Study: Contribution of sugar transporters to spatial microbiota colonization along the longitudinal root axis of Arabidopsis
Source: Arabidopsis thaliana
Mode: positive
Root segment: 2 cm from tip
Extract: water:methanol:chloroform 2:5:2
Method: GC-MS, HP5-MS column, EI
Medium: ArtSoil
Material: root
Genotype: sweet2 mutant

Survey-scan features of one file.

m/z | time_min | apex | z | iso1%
281.0 | 9.45 | 4.9e3 | 1 | 27
267.0 | 9.46 | 3.6e3 | - | -
443.1 | 9.46 | 3.0e3 | - | -
129.0 | 9.46 | 2.1e3 | - | -
355.0 | 9.46 | 4.2e3 | 1 | 38
110.0 | 9.46 | 2.1e3 | - | -
217.1 | 9.46 | 2.8e3 | 1 | 21
225.1 | 9.48 | 1.7e3 | 1 | 23
61.0 | 9.50 | 2.2e3 | - | -
132.0 | 9.51 | 1.3e4 | - | -
171.1 | 9.51 | 3.0e3 | - | -
187.1 | 9.51 | 2.6e3 | 1 | 23
119.0 | 9.51 | 2.4e3 | - | -
143.0 | 9.51 | 2.2e3 | - | -
185.1 | 9.51 | 1.7e3 | - | -
82.1 | 9.51 | 1.3e4 | - | -
67.0 | 9.51 | 9.2e3 | - | -
81.1 | 9.51 | 8.5e3 | - | -
157.1 | 9.52 | 8.6e3 | 1 | 19
86.1 | 9.52 | 6.3e3 | - | -
68.1 | 9.52 | 3.4e3 | - | -
141.1 | 9.52 | 2.9e3 | - | -
153.1 | 9.52 | 2.6e3 | - | -
101.0 | 9.52 | 2.0e3 | - | -
92.9 | 9.52 | 1.6e3 | - | -
172.1 | 9.52 | 2.0e3 | - | -
139.1 | 9.52 | 1.7e3 | - | -
175.1 | 9.52 | 5.6e3 | - | -
176.0 | 9.52 | 2.1e3 | - | -
248.1 | 9.52 | 3.4e3 | - | -
100.0 | 9.52 | 2.4e3 | - | -
256.1 | 9.55 | 3.2e3 | 1 | 24
241.1 | 9.55 | 1.1e4 | 1 | 28
228.1 | 9.58 | 2.3e3 | 1 | 27
213.0 | 9.58 | 3.3e3 | 1 | 24
240.1 | 9.60 | 6.0e3 | 1 | 25
239.1 | 9.60 | 2.3e3 | - | -
65.0 | 9.60 | 1.7e3 | - | -
91.0 | 9.60 | 7.0e3 | - | -
208.0 | 9.60 | 5.0e3 | - | -
225.1 | 9.60 | 4.1e3 | - | -
71.1 | 9.60 | 3.9e3 | - | -
61.0 | 9.60 | 2.3e3 | - | -
192.0 | 9.60 | 1.7e3 | - | -
117.0 | 9.60 | 1.5e4 | - | -
131.0 | 9.60 | 1.3e4 | - | -
114.1 | 9.60 | 1.2e4 | - | -
132.0 | 9.60 | 1.0e4 | - | -
221.1 | 9.60 | 8.0e3 | 1 | 21
115.0 | 9.60 | 7.5e3 | - | -
72.1 | 9.60 | 7.0e3 | - | -
217.1 | 9.60 | 6.9e3 | - | -
163.0 | 9.60 | 4.7e3 | - | -
102.0 | 9.60 | 4.7e3 | - | -
85.0 | 9.60 | 3.7e3 | - | -
158.0 | 9.60 | 3.3e3 | - | -
118.0 | 9.60 | 3.3e3 | - | -
202.0 | 9.60 | 2.8e3 | - | -
88.0 | 9.60 | 2.8e3 | - | -
87.0 | 9.60 | 2.4e3 | - | -
99.1 | 9.60 | 2.0e3 | - | -
159.0 | 9.60 | 1.9e3 | - | -
128.0 | 9.60 | 1.7e3 | - | -
143.0 | 9.60 | 1.7e3 | - | -
160.0 | 9.60 | 1.6e3 | - | -
101.0 | 9.61 | 1.1e4 | - | -
103.0 | 9.61 | 9.5e3 | 1 | 14
190.0 | 9.61 | 9.3e3 | - | -
130.0 | 9.61 | 7.9e3 | - | -
174.0 | 9.61 | 5.9e3 | - | -
191.0 | 9.61 | 4.9e3 | - | -
172.0 | 9.61 | 4.6e3 | - | -
70.0 | 9.61 | 3.6e3 | - | -
144.0 | 9.61 | 3.6e3 | - | -
89.0 | 9.61 | 3.3e3 | - | -
86.0 | 9.61 | 3.1e3 | - | -
135.0 | 9.61 | 2.8e3 | - | -
173.1 | 9.61 | 2.8e3 | - | -
84.0 | 9.61 | 2.4e3 | - | -
175.1 | 9.61 | 2.3e3 | - | -
129.0 | 9.61 | 2.3e3 | - | -
113.0 | 9.61 | 2.2e3 | - | -
142.0 | 9.61 | 1.8e3 | - | -
146.1 | 9.61 | 4.9e3 | - | -
230.1 | 9.65 | 3.4e3 | - | -
221.0 | 9.65 | 2.7e3 | - | -
281.0 | 9.65 | 2.0e3 | 1 | 27
215.1 | 9.65 | 1.8e3 | - | -
270.0 | 9.65 | 3.2e3 | 1 | 32
144.1 | 9.65 | 2.4e3 | - | -
255.1 | 9.66 | 1.4e4 | 1 | 23
129.0 | 9.67 | 3.3e3 | - | -
269.1 | 9.69 | 1.6e3 | - | -
141.1 | 9.72 | 8.6e3 | 1 | 15
178.9 | 9.72 | 1.7e3 | 1 | 17
247.0 | 9.76 | 1.6e3 | - | -
240.1 | 9.81 | 4.1e3 | 1 | 24
281.0 | 9.81 | 2.1e3 | 1 | 32
221.0 | 9.82 | 3.7e3 | - | -
196.0 | 9.82 | 2.0e3 | - | -
306.1 | 9.82 | 8.3e3 | 1 | 33
234.1 | 9.82 | 5.0e3 | 1 | 23
233.1 | 9.82 | 4.0e3 | - | -
116.1 | 9.82 | 2.9e3 | - | -
245.0 | 9.82 | 1.6e3 | 1 | 26
143.1 | 9.82 | 4.5e3 | - | -
203.0 | 9.82 | 2.5e3 | - | -
219.0 | 9.83 | 2.1e3 | - | -
145.1 | 9.83 | 1.1e4 | - | -
111.1 | 9.83 | 4.8e3 | - | -
146.1 | 9.83 | 2.9e3 | - | -
303.1 | 9.83 | 2.0e3 | 1 | 22
272.1 | 9.84 | 1.9e3 | 1 | 28
257.0 | 9.84 | 1.9e3 | - | -
171.0 | 9.89 | 6.2e3 | - | -
132.0 | 9.90 | 6.1e3 | - | -
230.1 | 9.90 | 4.1e3 | - | -
294.1 | 9.90 | 3.9e3 | 1 | 27
115.0 | 9.90 | 3.3e3 | - | -
172.1 | 9.90 | 2.5e3 | - | -
205.0 | 9.90 | 1.6e3 | - | -
129.0 | 9.90 | 1.4e4 | - | -
100.0 | 9.90 | 1.4e4 | - | -
293.1 | 9.90 | 1.1e4 | - | -
203.1 | 9.90 | 9.6e3 | - | -
130.0 | 9.90 | 8.6e3 | - | -
320.1 | 9.90 | 8.5e3 | 1 | 30
202.1 | 9.90 | 8.3e3 | - | -
133.0 | 9.90 | 7.9e3 | - | -
204.0 | 9.90 | 4.4e3 | - | -
103.0 | 9.90 | 4.1e3 | - | -
191.0 | 9.90 | 3.4e3 | - | -
146.1 | 9.90 | 2.7e3 | - | -
174.0 | 9.90 | 2.2e3 | - | -
159.0 | 9.90 | 2.1e3 | - | -
158.0 | 9.90 | 2.1e3 | - | -
186.0 | 9.90 | 1.9e3 | - | -
217.1 | 9.90 | 1.9e3 | - | -
168.1 | 9.90 | 1.9e3 | - | -
216.1 | 9.90 | 1.6e3 | - | -
188.0 | 9.90 | 1.5e3 | - | -
102.0 | 9.90 | 4.4e3 | - | -
114.1 | 9.90 | 4.4e3 | - | -
160.0 | 9.90 | 1.9e3 | - | -
70.1 | 9.91 | 1.4e4 | - | -
198.2 | 9.91 | 1.1e4 | 1 | 15
84.1 | 9.91 | 1.1e4 | - | -
98.1 | 9.91 | 9.7e3 | - | -
112.1 | 9.91 | 8.0e3 | - | -
126.1 | 9.91 | 7.8e3 | - | -
116.0 | 9.91 | 1.9e3 | - | -
68.1 | 9.91 | 1.6e3 | - | -
113.1 | 9.91 | 1.0e4 | - | -
83.1 | 9.91 | 9.6e3 | - | -
97.1 | 9.91 | 7.3e3 | - | -
141.1 | 9.91 | 6.2e3 | - | -
140.1 | 9.91 | 4.4e3 | - | -
155.1 | 9.91 | 4.3e3 | - | -
154.1 | 9.91 | 4.0e3 | - | -
169.1 | 9.91 | 2.9e3 | - | -
82.0 | 9.91 | 2.7e3 | - | -
96.0 | 9.91 | 2.6e3 | - | -
111.1 | 9.91 | 2.4e3 | - | -
66.9 | 9.91 | 2.3e3 | - | -
156.0 | 9.91 | 1.7e3 | - | -
228.1 | 9.91 | 7.2e3 | 1 | 19
157.0 | 9.91 | 4.2e3 | - | -
89.0 | 9.91 | 4.2e3 | - | -
173.0 | 9.91 | 2.1e3 | - | -
142.0 | 9.93 | 2.7e3 | - | -
268.0 | 9.94 | 1.5e3 | - | -
174.0 | 9.95 | 3.4e3 | - | -
128.0 | 9.97 | 3.0e3 | - | -
228.1 | 9.97 | 2.4e3 | - | -
257.1 | 9.97 | 2.1e3 | 1 | 26
87.0 | 9.97 | 1.6e3 | - | -
337.1 | 9.99 | 3.9e3 | 1 | 30
156.1 | 9.99 | 3.2e3 | - | -
181.0 | 9.99 | 2.9e3 | - | -
153.0 | 9.99 | 2.2e3 | - | -
238.1 | 9.99 | 2.0e3 | - | -
283.1 | 9.99 | 6.0e3 | 1 | 25
261.0 | 9.99 | 6.0e3 | 1 | 18
158.0 | 9.99 | 4.0e3 | - | -
352.1 | 9.99 | 1.7e3 | - | -
281.0 | 9.99 | 1.0e4 | - | -
267.0 | 9.99 | 6.4e3 | 1 | 27
191.0 | 9.99 | 3.8e3 | - | -
282.0 | 9.99 | 3.4e3 | - | -
205.0 | 9.99 | 1.8e3 | - | -
204.0 | 9.99 | 1.7e3 | - | -
355.1 | 10.00 | 6.8e3 | 1 | 34
443.1 | 10.00 | 3.7e3 | 1 | 40
233.0 | 10.00 | 1.8e3 | - | -
186.0 | 10.00 | 1.6e3 | - | -
239.1 | 10.00 | 6.2e3 | 1 | 21
97.0 | 10.00 | 4.7e3 | - | -
103.0 | 10.00 | 4.7e3 | - | -
254.1 | 10.00 | 5.1e3 | - | -
255.0 | 10.00 | 1.7e3 | - | -
146.1 | 10.01 | 3.8e3 | - | -
83.0 | 10.01 | 2.1e3 | - | -
72.1 | 10.03 | 1.0e4 | - | -
114.1 | 10.03 | 7.1e3 | - | -
128.1 | 10.03 | 5.4e3 | - | -
104.0 | 10.03 | 1.6e3 | - | -
145.1 | 10.04 | 1.4e4 | - | -
111.1 | 10.04 | 6.1e3 | - | -
143.1 | 10.04 | 5.1e3 | - | -
71.1 | 10.04 | 4.1e3 | - | -
115.0 | 10.04 | 2.5e3 | - | -
95.0 | 10.04 | 2.4e3 | - | -
219.0 | 10.04 | 2.1e3 | - | -
303.1 | 10.04 | 2.6e3 | 1 | 33
169.0 | 10.04 | 1.9e3 | - | -
213.0 | 10.05 | 2.2e3 | - | -
243.1 | 10.05 | 7.0e3 | 1 | 29
100.0 | 10.05 | 4.1e3 | - | -
174.0 | 10.05 | 2.4e3 | - | -
258.0 | 10.05 | 1.5e3 | 1 | 26
139.0 | 10.06 | 2.6e3 | - | -
181.1 | 10.06 | 2.1e3 | - | -
113.0 | 10.06 | 1.9e3 | - | -
283.1 | 10.06 | 1.7e3 | 1 | 29
154.1 | 10.07 | 2.1e3 | - | -
220.1 | 10.07 | 1.4e4 | 1 | 23
102.0 | 10.07 | 2.7e3 | - | -
275.1 | 10.07 | 2.3e3 | - | -
130.1 | 10.07 | 6.7e3 | - | -
159.1 | 10.08 | 3.4e3 | - | -
129.1 | 10.08 | 7.3e3 | - | -
141.0 | 10.08 | 4.7e3 | - | -
125.0 | 10.08 | 2.0e3 | - | -
160.0 | 10.08 | 1.7e3 | - | -
143.0 | 10.14 | 3.8e3 | - | -
141.0 | 10.14 | 2.5e3 | - | -
129.0 | 10.14 | 2.4e3 | - | -
97.0 | 10.14 | 2.1e3 | - | -
87.9 | 10.14 | 1.8e3 | - | -
159.0 | 10.14 | 1.6e3 | - | -
103.0 | 10.14 | 1.0e4 | - | -
269.1 | 10.14 | 1.7e3 | - | -
219.1 | 10.15 | 7.0e3 | - | -
220.1 | 10.15 | 2.2e3 | - | -
86.0 | 10.15 | 2.1e3 | - | -
270.0 | 10.15 | 1.8e3 | - | -
229.1 | 10.15 | 7.1e3 | 1 | 21
85.1 | 10.15 | 3.4e3 | - | -
114.1 | 10.17 | 5.6e3 | - | -
72.1 | 10.17 | 3.8e3 | - | -
171.0 | 10.17 | 2.6e3 | - | -
373.1 | 10.20 | 6.5e3 | 1 | 32
140.0 | 10.21 | 1.5e3 | - | -
185.1 | 10.21 | 1.7e3 | - | -
129.0 | 10.21 | 3.0e3 | - | -
117.0 | 10.22 | 1.2e4 | - | -
234.0 | 10.22 | 3.0e3 | 1 | 23
118.0 | 10.22 | 2.3e3 | - | -
61.0 | 10.22 | 2.0e3 | - | -
159.0 | 10.22 | 2.0e3 | - | -
220.0 | 10.22 | 1.9e3 | - | -
116.1 | 10.22 | 1.2e4 | - | -
245.0 | 10.22 | 6.6e3 | 1 | 25
100.0 | 10.22 | 2.8e3 | - | -
144.0 | 10.22 | 2.2e3 | - | -
202.0 | 10.22 | 2.0e3 | - | -
262.0 | 10.22 | 1.6e3 | - | -
125.0 | 10.24 | 2.0e3 | - | -
102.0 | 10.24 | 4.2e3 | - | -
172.0 | 10.25 | 1.6e3 | - | -
86.0 | 10.25 | 2.6e3 | - | -
142.0 | 10.25 | 1.8e3 | - | -
128.0 | 10.25 | 1.6e3 | - | -
258.1 | 10.26 | 1.4e4 | 1 | 24
243.0 | 10.26 | 7.8e3 | 1 | 29
114.0 | 10.26 | 4.3e3 | - | -
242.0 | 10.26 | 3.3e3 | - | -
101.0 | 10.26 | 2.6e3 | - | -
241.1 | 10.26 | 2.4e3 | - | -
143.1 | 10.26 | 2.4e3 | - | -
257.1 | 10.26 | 1.6e3 | - | -
227.1 | 10.26 | 3.1e3 | - | -
228.1 | 10.27 | 3.4e3 | 1 | 27
189.0 | 10.28 | 1.8e3 | - | -
248.1 | 10.29 | 3.3e3 | 1 | 28
174.1 | 10.29 | 3.1e3 | - | -
158.1 | 10.31 | 2.2e3 | - | -
129.0 | 10.33 | 2.5e3 | - | -
185.1 | 10.33 | 2.3e3 | - | -
142.0 | 10.38 | 3.2e3 | - | -
242.0 | 10.38 | 1.7e3 | - | -
159.0 | 10.38 | 2.8e3 | - | -
129.0 | 10.38 | 3.8e3 | - | -
227.0 | 10.38 | 1.7e3 | - | -
111.0 | 10.38 | 1.6e3 | - | -
132.0 | 10.39 | 2.4e3 | - | -
101.0 | 10.39 | 2.0e3 | - | -
130.0 | 10.39 | 5.9e3 | - | -
70.0 | 10.39 | 3.5e3 | - | -
144.0 | 10.40 | 1.5e3 | - | -
257.1 | 10.44 | 5.9e3 | - | -
142.0 | 10.45 | 3.6e3 | - | -
258.0 | 10.46 | 1.9e3 | - | -
191.0 | 10.48 | 1.6e3 | - | -
156.0 | 10.49 | 2.6e3 | - | -
320.1 | 10.49 | 2.0e3 | 1 | 36
117.0 | 10.50 | 6.2e3 | - | -
157.0 | 10.50 | 1.6e3 | - | -
132.0 | 10.51 | 2.8e3 | - | -
129.0 | 10.51 | 2.2e3 | - | -
229.1 | 10.52 | 6.3e3 | - | -
83.0 | 10.52 | 1.8e3 | - | -
230.1 | 10.52 | 1.8e3 | - | -
201.1 | 10.52 | 1.7e3 | - | -
218.1 | 10.54 | 8.4e3 | 1 | 25
128.0 | 10.54 | 2.3e3 | - | -
142.0 | 10.54 | 4.0e3 | - | -
71.1 | 10.55 | 5.0e3 | - | -
85.1 | 10.55 | 4.2e3 | - | -
99.0 | 10.55 | 1.8e3 | - | -
113.0 | 10.55 | 1.8e3 | - | -
70.0 | 10.57 | 2.6e3 | - | -
82.0 | 10.57 | 1.9e3 | - | -
224.1 | 10.57 | 8.9e3 | 1 | 16
184.1 | 10.57 | 3.0e3 | - | -
195.0 | 10.57 | 1.7e3 | 1 | 22
283.1 | 10.58 | 5.9e3 | 1 | 31
337.1 | 10.58 | 3.5e3 | 1 | 28
111.0 | 10.58 | 2.7e3 | - | -
352.1 | 10.58 | 2.6e3 | 1 | 30
83.0 | 10.58 | 2.2e3 | - | -
129.1 | 10.58 | 6.8e3 | - | -
157.1 | 10.58 | 5.2e3 | 1 | 18
209.0 | 10.60 | 2.4e3 | - | -
252.0 | 10.60 | 5.1e3 | - | -
211.0 | 10.60 | 1.6e3 | - | -
128.1 | 10.60 | 6.4e3 | - | -
243.1 | 10.60 | 3.5e3 | 1 | 26
141.0 | 10.60 | 3.3e3 | - | -
100.0 | 10.60 | 2.2e3 | - | -
169.0 | 10.60 | 1.9e3 | - | -
115.0 | 10.61 | 3.7e3 | - | -
174.1 | 10.62 | 3.4e3 | - | -
146.1 | 10.63 | 3.6e3 | - | -
187.1 | 10.63 | 2.2e3 | - | -
97.0 | 10.63 | 1.9e3 | - | -
188.0 | 10.63 | 2.1e3 | - | -
86.0 | 10.63 | 1.6e3 | - | -
221.0 | 10.64 | 3.1e3 | 1 | 22
365.1 | 10.64 | 1.8e3 | - | -
160.0 | 10.64 | 2.9e3 | 1 | 21
262.0 | 10.64 | 2.6e3 | - | -
87.0 | 10.64 | 1.6e3 | - | -
83.0 | 10.67 | 2.1e3 | - | -
91.0 | 10.67 | 5.2e3 | - | -
93.0 | 10.67 | 2.4e3 | - | -
105.0 | 10.67 | 2.2e3 | - | -
71.0 | 10.68 | 3.0e3 | - | -
141.0 | 10.70 | 1.6e3 | - | -
255.0 | 10.72 | 7.9e3 | 1 | 23
204.1 | 10.73 | 4.1e3 | 1 | 25
89.0 | 10.77 | 1.7e3 | - | -
103.0 | 10.77 | 6.8e3 | 1 | 13
173.1 | 10.78 | 5.0e3 | 1 | 18
172.0 | 10.78 | 4.2e3 | - | -
191.0 | 10.78 | 3.4e3 | - | -
139.0 | 10.78 | 2.5e3 | - | -
229.1 | 10.78 | 1.9e3 | - | -
179.0 | 10.79 | 4.2e3 | 1 | 20
211.0 | 10.79 | 2.1e3 | 1 | 16
247.0 | 10.80 | 2.0e3 | - | -
85.1 | 10.82 | 2.9e3 | - | -
142.1 | 10.82 | 5.1e3 | 1 | 15
206.0 | 10.82 | 4.2e3 | - | -
283.1 | 10.82 | 2.9e3 | 1 | 29
337.1 | 10.82 | 2.3e3 | 1 | 22
352.1 | 10.82 | 1.8e3 | 1 | 39
100.0 | 10.83 | 2.4e3 | - | -
243.0 | 10.83 | 1.9e3 | 1 | 23
171.0 | 10.85 | 3.8e3 | - | -
188.0 | 10.86 | 2.9e3 | - | -
103.1 | 10.87 | 6.4e3 | - | -
97.0 | 10.87 | 2.1e3 | - | -
146.0 | 10.87 | 1.8e3 | - | -
262.1 | 10.87 | 5.0e3 | - | -
173.1 | 10.87 | 4.2e3 | - | -
89.0 | 10.87 | 1.7e3 | - | -
172.1 | 10.88 | 3.1e3 | - | -
281.0 | 10.89 | 1.3e4 | 1 | 32
326.9 | 10.89 | 4.9e3 | 1 | 32
503.1 | 10.89 | 3.1e3 | 1 | 48
399.0 | 10.89 | 1.6e3 | - | -
415.1 | 10.89 | 4.4e3 | 1 | 39
341.0 | 10.90 | 2.7e3 | - | -
271.1 | 10.90 | 7.6e3 | 1 | 22
98.0 | 10.91 | 2.6e3 | - | -
85.1 | 10.92 | 8.8e3 | - | -
201.0 | 10.92 | 2.0e3 | - | -
77.0 | 10.92 | 1.5e4 | - | -
71.1 | 10.92 | 1.2e4 | - | -
